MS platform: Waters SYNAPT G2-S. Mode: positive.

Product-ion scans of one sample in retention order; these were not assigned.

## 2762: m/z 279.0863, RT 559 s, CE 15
MID-SIZE PEAKS: 77.0384; 95.0039; 95.0606; 154.0736; 171.0292; 173.0491; 174.0493; 214.1263; 235.1438; 249.0952; 260.1080. BIG PEAKS: 201.0417; 202.0467; 279.0868.

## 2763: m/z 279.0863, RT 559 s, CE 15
SMALL PEAKS: 172.0368; 173.0445; 183.1100. MID-SIZE PEAKS: 77.0369; 122.9986; 134.0964; 149.0224; 170.0247; 171.0350; 183.0328; 202.0416; 263.1127. BIG PEAKS: 201.0417; 279.0863.

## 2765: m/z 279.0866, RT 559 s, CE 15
MID-SIZE PEAKS: 65.9221; 97.0463; 110.0148; 118.9901; 132.9273; 150.8166; 171.2045; 172.1028; 244.2473; 260.1609. BIG PEAKS: 52.9661; 201.0418; 233.8163; 279.0844.

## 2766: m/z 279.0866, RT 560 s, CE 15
SMALL PEAKS: 111.0581; 168.0979; 172.1056; 174.0493; 233.8353; 242.9234; 269.1380. MID-SIZE PEAKS: 171.0322; 198.7680; 211.1967; 221.8942; 262.2355; 279.0829. BIG PEAKS: 201.0424.

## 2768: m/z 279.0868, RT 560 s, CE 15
MID-SIZE PEAKS: 75.0164. BIG PEAKS: 52.0475; 52.9926; 66.9018; 89.8660; 107.0548; 121.1092; 124.9752; 201.0424; 257.0904; 263.7538; 265.2811; 279.0851; 279.0909.

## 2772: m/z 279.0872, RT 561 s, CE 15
SMALL PEAKS: 95.0001; 154.0764; 266.0707. MID-SIZE PEAKS: 122.9988; 157.0186; 200.9265; 255.1534; 261.0502; 262.1909; 267.7052. BIG PEAKS: 161.8244; 196.9188; 201.0417; 279.0867.

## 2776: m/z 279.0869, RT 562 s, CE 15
MID-SIZE PEAKS: 73.0142; 95.0028; 97.9030; 128.0593; 145.0938; 200.9679; 207.1356; 210.7876; 267.2483; 271.0981. BIG PEAKS: 201.0424; 220.9071; 248.0206; 279.0860.

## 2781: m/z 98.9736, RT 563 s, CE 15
BIG PEAKS: 58.0007; 58.7471; 66.2653; 76.8779; 76.9104; 87.3186; 89.4554; 92.1558.

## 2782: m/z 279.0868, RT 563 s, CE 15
SMALL PEAKS: 122.9965; 124.1165; 170.0246. MID-SIZE PEAKS: 132.1563; 154.0709; 171.0293; 174.0506; 183.0270; 187.0898; 202.0456; 235.0433; 274.1305; 279.0862. BIG PEAKS: 201.0429.

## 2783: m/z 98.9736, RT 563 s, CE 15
MID-SIZE PEAKS: 54.9568; 76.0598. BIG PEAKS: 62.9471; 78.8845.

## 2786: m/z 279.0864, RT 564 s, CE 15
BIG PEAKS: 51.9465; 51.9586; 65.0196; 66.9654; 86.8739; 87.0339; 90.0580; 101.0593; 142.0008; 201.0389; 201.0438; 264.0788; 276.3328; 279.0844.

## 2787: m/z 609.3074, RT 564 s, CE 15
MID-SIZE PEAKS: 288.8331; 302.1012; 304.8869; 313.1599; 365.0135; 377.7820; 409.3095; 421.2043; 421.2475; 441.9734; 459.3766; 487.6899; 517.8171. BIG PEAKS: 609.3110.

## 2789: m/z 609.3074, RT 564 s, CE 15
MID-SIZE PEAKS: 136.0603; 195.0943; 282.1230; 364.4463; 377.1873; 421.2059; 438.2034; 474.7241; 536.2985; 579.9456; 591.3229; 594.0671; 594.3094. BIG PEAKS: 609.3073.

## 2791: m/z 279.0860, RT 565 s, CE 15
BIG PEAKS: 50.9059; 80.9174; 114.0216; 125.8945; 126.0548; 128.9410; 139.9730; 173.0464; 201.0422; 210.8394; 228.2147; 247.2440; 266.7439; 279.0854.

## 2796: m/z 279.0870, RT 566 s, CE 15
MID-SIZE PEAKS: 93.9805; 135.0289; 157.0197; 169.1566; 202.0433; 220.1745; 233.1620; 251.1518; 251.9184; 271.3271; 274.0282. BIG PEAKS: 155.9457; 201.0413; 279.0882.

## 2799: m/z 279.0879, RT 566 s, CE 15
MID-SIZE PEAKS: 57.0887; 107.0805; 138.0132; 171.0270; 192.0739; 202.0433; 209.9701; 219.0890; 250.1557; 267.1375. BIG PEAKS: 135.0432; 173.0444; 201.0413; 279.0875.

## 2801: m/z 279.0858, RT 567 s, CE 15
BIG PEAKS: 71.9186; 81.0097; 88.8983; 100.9508; 123.0715; 143.1060; 146.8913; 189.9864; 201.0423; 204.0184; 212.8960; 244.1467; 246.2355; 260.3079.

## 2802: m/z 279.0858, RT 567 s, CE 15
MID-SIZE PEAKS: 54.0516; 133.0185; 156.1946; 166.9648; 171.0293; 173.0477; 183.0306; 205.0992; 223.0164; 256.0948; 265.2014; 279.0831. BIG PEAKS: 201.0405; 279.0895.

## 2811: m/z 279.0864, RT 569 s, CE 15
BIG PEAKS: 60.0179; 63.9773; 67.0394; 72.8764; 80.9977; 87.1104; 105.9339; 122.0042; 142.8317; 157.1229; 201.0423; 204.1145; 245.9975; 279.0850.

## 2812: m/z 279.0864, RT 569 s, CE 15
MID-SIZE PEAKS: 77.0385; 170.0231; 171.0322; 173.0461; 180.0549; 216.1180; 238.1984; 246.0251; 246.9891; 268.9481; 273.8021. BIG PEAKS: 130.9301; 201.0430; 279.0859.

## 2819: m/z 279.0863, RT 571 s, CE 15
MID-SIZE PEAKS: 90.1068; 115.0495; 129.9513; 158.1558; 171.0321; 173.0490; 183.0310; 183.9078; 202.0435; 230.2374. BIG PEAKS: 201.0408; 207.8497; 244.8374; 279.0881.

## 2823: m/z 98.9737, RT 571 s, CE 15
BIG PEAKS: 76.3281; 79.8976; 82.4840; 86.3512; 95.6628.

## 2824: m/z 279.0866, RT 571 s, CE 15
SMALL PEAKS: 128.0617. MID-SIZE PEAKS: 77.0393; 81.0688; 121.0854; 134.0243; 147.0371; 154.0751; 171.0292; 173.0497; 202.0445; 206.1321; 219.0442. BIG PEAKS: 201.0424; 279.0871.

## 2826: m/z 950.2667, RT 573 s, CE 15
MID-SIZE PEAKS: 106.1029; 136.0603; 159.0564; 238.8169; 358.0161; 397.7707; 428.0240; 444.2857; 445.2783; 515.2423; 682.9716; 882.9079. BIG PEAKS: 443.2833; 950.2642.

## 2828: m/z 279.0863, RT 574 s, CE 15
SMALL PEAKS: 128.0575; 129.8972; 134.0935; 136.1529; 153.0661; 171.0343; 202.0438; 276.8370. MID-SIZE PEAKS: 129.0670; 173.0479; 183.0306; 209.1350. BIG PEAKS: 201.0423; 279.0870.

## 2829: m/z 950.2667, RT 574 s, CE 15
SMALL PEAKS: 136.0607; 223.7828; 342.2230; 392.0970; 445.2917; 800.4882; 941.3921. MID-SIZE PEAKS: 261.1205; 341.2199; 428.0236; 445.2799. BIG PEAKS: 443.2834; 444.2884; 950.2635.

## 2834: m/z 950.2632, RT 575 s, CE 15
SMALL PEAKS: 376.3369; 429.0207; 445.2796; 456.4714; 541.2606; 891.2028; 920.4804. MID-SIZE PEAKS: 136.0585; 159.0549; 261.1241; 428.0253; 444.2866. BIG PEAKS: 443.2838; 950.2657.

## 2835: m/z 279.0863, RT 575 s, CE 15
MID-SIZE PEAKS: 132.0428; 135.1144; 154.0739; 175.0563; 179.0795; 202.0493; 203.0454; 242.8369; 276.0863. BIG PEAKS: 171.0300; 201.0385; 201.0437; 202.0437; 279.0869.

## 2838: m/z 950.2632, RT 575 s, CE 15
SMALL PEAKS: 136.0605; 341.0859; 430.0262; 801.8303; 856.2050; 906.3289. MID-SIZE PEAKS: 341.2177; 428.0244; 444.2791; 445.2809; 799.4149. BIG PEAKS: 443.2823; 444.2876; 950.2599.

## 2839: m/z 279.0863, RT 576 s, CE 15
SMALL PEAKS: 182.1043; 201.0952. MID-SIZE PEAKS: 77.0387; 95.0023; 129.0625; 141.0673; 154.0782; 173.0447; 173.0523; 175.0155; 202.0448; 209.0698. BIG PEAKS: 201.0419; 279.0851.

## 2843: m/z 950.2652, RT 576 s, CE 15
SMALL PEAKS: 219.9087; 227.0531; 445.2870; 776.1462. MID-SIZE PEAKS: 136.0582; 261.1207; 341.2152; 407.6825; 428.0262; 429.0315; 861.0383. BIG PEAKS: 443.2822; 444.2858; 950.2637.

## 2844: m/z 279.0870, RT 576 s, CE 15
MID-SIZE PEAKS: 107.0568; 128.0589; 141.0654; 153.0666; 171.0303; 173.0474; 174.0521; 183.0309; 202.0447; 224.1330; 245.3022; 266.0991. BIG PEAKS: 201.0421; 279.0866.

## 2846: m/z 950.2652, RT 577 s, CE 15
SMALL PEAKS: 243.1116; 261.1201; 445.2845; 604.5937; 693.4259; 843.6895. MID-SIZE PEAKS: 136.0595; 159.0554; 341.2197; 444.2800. BIG PEAKS: 428.0276; 443.2828; 444.2885; 950.2702.

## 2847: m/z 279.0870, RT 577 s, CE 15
SMALL PEAKS: 91.0522; 141.1452; 153.0656; 173.2256; 199.9059; 219.0477; 237.7264. MID-SIZE PEAKS: 171.0323; 173.0448; 173.0494; 202.0519; 206.1960. BIG PEAKS: 201.0414; 279.0848.

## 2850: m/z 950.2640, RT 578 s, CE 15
MID-SIZE PEAKS: 99.0555; 208.1040; 261.1214; 294.8779; 338.1848; 429.0322; 445.2836; 472.2304; 822.9205; 867.8328. BIG PEAKS: 428.0245; 443.2814; 444.2803; 950.2642.

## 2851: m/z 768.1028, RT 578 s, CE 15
MID-SIZE PEAKS: 70.0845; 85.0613; 136.0573; 316.8994; 330.7627; 530.0966; 589.2732; 685.2993; 687.1805; 754.2949; 766.3675. BIG PEAKS: 261.1199; 428.0269; 768.0933.

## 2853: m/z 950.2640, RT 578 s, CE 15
MID-SIZE PEAKS: 136.0598; 159.0560; 316.7240; 330.0523; 341.2156; 428.0226; 428.0304; 428.0366; 429.0292; 445.2799; 620.0154. BIG PEAKS: 443.2827; 444.2845; 950.2570.

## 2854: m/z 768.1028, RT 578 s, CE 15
MID-SIZE PEAKS: 116.8423; 231.1133; 243.1060; 261.1308; 262.1224; 349.1440; 428.0193; 443.2741; 457.2166; 507.9991; 684.3205; 698.0251. BIG PEAKS: 261.1216; 768.1079.

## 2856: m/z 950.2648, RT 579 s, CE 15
MID-SIZE PEAKS: 57.0287; 97.1030; 136.8395; 152.1895; 428.0279; 701.4881; 743.0844; 831.2948; 862.2509; 867.7064; 929.3665. BIG PEAKS: 443.2820; 444.2888; 950.2597.

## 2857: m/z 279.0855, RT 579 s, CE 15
MID-SIZE PEAKS: 122.9954; 128.0577; 171.0292; 173.0464; 204.8097; 209.0975; 228.1783; 240.1878; 270.9913; 271.8148; 272.2341. BIG PEAKS: 201.0417; 236.8424; 279.0883.

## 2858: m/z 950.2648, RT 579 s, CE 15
SMALL PEAKS: 746.8843. MID-SIZE PEAKS: 136.0595; 183.1678; 261.1176; 341.2196; 428.0232; 445.2849; 529.8380; 575.3808; 813.9487; 822.9705. BIG PEAKS: 443.2827; 444.2843; 950.2671.

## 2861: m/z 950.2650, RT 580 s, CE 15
MID-SIZE PEAKS: 341.2162; 377.9332; 418.2916; 428.0274; 800.0334; 864.0270; 892.5558; 904.6942; 931.3401; 947.5787. BIG PEAKS: 443.2833; 444.2849; 936.4031; 950.2679.

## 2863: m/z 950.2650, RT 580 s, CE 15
SMALL PEAKS: 136.0587. MID-SIZE PEAKS: 101.9237; 136.0636; 318.7108; 341.2128; 428.0227; 445.2760; 775.3839; 900.9197; 944.6137; 950.2561; 950.2755. BIG PEAKS: 443.2831; 444.2851.

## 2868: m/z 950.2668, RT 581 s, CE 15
MID-SIZE PEAKS: 136.0580; 175.1537; 210.0839; 261.1252; 341.2206; 370.4459; 428.0222; 444.2815; 444.2912; 445.2901; 842.7646; 910.0729. BIG PEAKS: 443.2816; 950.2700.

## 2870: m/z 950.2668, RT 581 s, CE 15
SMALL PEAKS: 184.0924; 819.4149; 948.4732. MID-SIZE PEAKS: 136.0586; 159.0548; 428.0265; 444.2851; 444.2929; 445.3008; 860.4141; 921.6159; 925.6400. BIG PEAKS: 443.2840; 950.2653.

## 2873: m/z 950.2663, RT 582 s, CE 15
MID-SIZE PEAKS: 136.0579; 234.9026; 428.0289; 443.2715; 444.2837; 529.4823; 794.4482; 842.7238; 883.6999; 889.8934; 892.2354. BIG PEAKS: 443.2828; 917.6807; 950.2659.

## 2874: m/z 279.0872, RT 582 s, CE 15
MID-SIZE PEAKS: 77.0355; 128.0609; 138.9346; 157.0206; 183.1155; 200.9735; 202.0462; 209.0177; 235.0701; 245.3022; 257.1766; 264.8215. BIG PEAKS: 201.0415; 279.0853.

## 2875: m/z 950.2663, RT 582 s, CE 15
MID-SIZE PEAKS: 261.1209; 341.2147; 428.0226; 428.0292; 444.2832; 445.2798; 539.2939; 559.3506; 802.8850; 918.1062; 936.9719; 939.5576. BIG PEAKS: 443.2826; 950.2609.

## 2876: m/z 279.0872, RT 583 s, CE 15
SMALL PEAKS: 136.1081. MID-SIZE PEAKS: 81.0678; 115.0512; 129.0530; 153.0620; 173.0473; 183.9481; 184.0379; 184.0708; 184.0921; 249.2253. BIG PEAKS: 201.0409; 202.0437; 279.0861.

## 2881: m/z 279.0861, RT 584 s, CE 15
MID-SIZE PEAKS: 62.9032; 80.0128; 83.9633; 95.9954; 163.8995; 173.0476; 198.0526; 249.0543. BIG PEAKS: 54.9713; 171.0329; 201.0423; 237.8692; 257.9798; 279.0874.

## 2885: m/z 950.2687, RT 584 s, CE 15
MID-SIZE PEAKS: 57.9356; 208.8566; 231.1708; 296.9632; 381.0411; 411.6958; 428.0212; 444.2847; 445.2847; 598.7410; 767.7125. BIG PEAKS: 443.2820; 873.4025; 950.2658.

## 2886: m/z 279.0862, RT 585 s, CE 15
MID-SIZE PEAKS: 75.0908; 77.0375; 87.0230; 112.0739; 147.9176; 173.0487; 190.1665; 199.0302; 202.0433; 232.8388; 236.1369; 249.2634; 279.0878. BIG PEAKS: 201.0420.

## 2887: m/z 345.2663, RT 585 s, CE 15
MID-SIZE PEAKS: 78.9828; 151.0207; 229.1036; 245.1618; 253.0366; 282.2119; 284.2162; 317.2379; 327.2017; 330.1181. BIG PEAKS: 54.0629; 226.2088; 226.2144; 308.0447.

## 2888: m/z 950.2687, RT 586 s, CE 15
SMALL PEAKS: 261.1159; 341.0773; 445.2911. MID-SIZE PEAKS: 136.0586; 159.0538; 261.1237; 330.0464; 341.2142; 428.0289; 444.2811; 444.2913; 445.2746. BIG PEAKS: 443.2824; 950.2610.

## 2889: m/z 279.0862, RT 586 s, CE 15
SMALL PEAKS: 141.0665; 154.0817; 190.1243; 202.0463. MID-SIZE PEAKS: 124.9965; 173.0447; 173.0499; 173.0876; 183.0358; 201.0467; 238.1172; 251.1113; 279.0839. BIG PEAKS: 201.0404.

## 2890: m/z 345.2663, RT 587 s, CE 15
SMALL PEAKS: 77.0369; 136.0583; 301.0269. MID-SIZE PEAKS: 81.0690; 142.0368; 145.0900; 177.0842; 191.0754; 203.1290; 230.1183; 240.2216; 248.1429; 257.1681. BIG PEAKS: 226.2122.

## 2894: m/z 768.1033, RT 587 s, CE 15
MID-SIZE PEAKS: 136.0586; 175.0505; 213.8038; 262.1234; 428.0285; 454.3273; 468.7771; 502.4727; 525.1261; 560.7009; 768.0966. BIG PEAKS: 251.7942; 261.1208; 478.9224.

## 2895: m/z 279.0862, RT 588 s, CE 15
SMALL PEAKS: 111.0781; 115.0515. MID-SIZE PEAKS: 93.0673; 105.0312; 132.0554; 141.0668; 154.0721; 184.0386; 202.0340; 202.0465; 221.0640; 261.0429. BIG PEAKS: 201.0410; 279.0871.

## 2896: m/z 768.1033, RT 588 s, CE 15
MID-SIZE PEAKS: 114.0307; 136.0591; 205.8358; 232.2480; 326.8133; 408.2030; 411.0175; 429.0277; 552.3578; 679.0258; 722.2320; 760.3606; 768.1080. BIG PEAKS: 261.1216.

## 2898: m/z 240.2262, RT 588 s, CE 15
MID-SIZE PEAKS: 182.1132. BIG PEAKS: 50.9029; 57.9267; 74.9456; 102.1219; 113.0524; 114.8415; 118.9104; 118.9812; 140.0155; 179.0909; 195.8281; 202.8165; 240.2261.
